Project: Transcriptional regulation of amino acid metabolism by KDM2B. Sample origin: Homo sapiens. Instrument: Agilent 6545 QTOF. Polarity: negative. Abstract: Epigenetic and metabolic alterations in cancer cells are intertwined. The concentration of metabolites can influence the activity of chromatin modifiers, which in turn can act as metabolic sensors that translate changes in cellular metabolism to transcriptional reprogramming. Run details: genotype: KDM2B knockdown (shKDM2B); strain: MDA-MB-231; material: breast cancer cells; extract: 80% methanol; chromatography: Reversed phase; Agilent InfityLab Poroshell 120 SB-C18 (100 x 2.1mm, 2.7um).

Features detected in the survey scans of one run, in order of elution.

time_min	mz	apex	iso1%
17.85	445.012	3.9e4	-
17.86	537.386	1.3e5	-
17.86	436.214	4.5e4	-
17.86	110.984	3.7e4	-
17.87	393.018	3.8e4	-
17.88	365.024	5.7e4	-
17.88	495.028	4.1e4	-
17.89	435.211	1.5e5	-
17.89	553.495	5.2e4	-
17.89	137.005	4.1e4	-
17.89	400.343	3.3e4	-
17.90	419.032	5.8e4	-
17.90	397.011	3.5e4	-
17.93	440.999	5.6e4	-
17.93	413.025	4.5e4	-
17.93	443.015	3.6e4	-
17.93	307.195	4.5e4	-
17.93	331.022	4.3e4	-
17.94	509.334	4.0e4	-
17.94	115.919	3.7e4	-
17.95	417.341	1.5e5	-
17.95	269.212	4.4e4	-
17.95	343.249	3.9e4	-
17.95	583.041	3.3e4	-
17.96	550.404	2.2e5	-
17.96	391.252	1.1e5	24
17.96	207.046	6.9e4	-
17.96	136.908	3.7e4	-
17.96	363.028	3.7e4	-
17.96	445.031	3.5e4	-
17.96	429.017	3.5e4	-
17.97	538.385	4.8e4	-
17.97	627.379	4.6e4	-
17.97	490.366	3.9e4	-
17.97	201.022	3.8e4	-
17.97	475.021	3.6e4	-
17.98	207.017	7.8e4	-
17.98	477.018	3.4e4	-
17.99	395.014	3.5e4	-
18.00	337.205	2.9e5	17
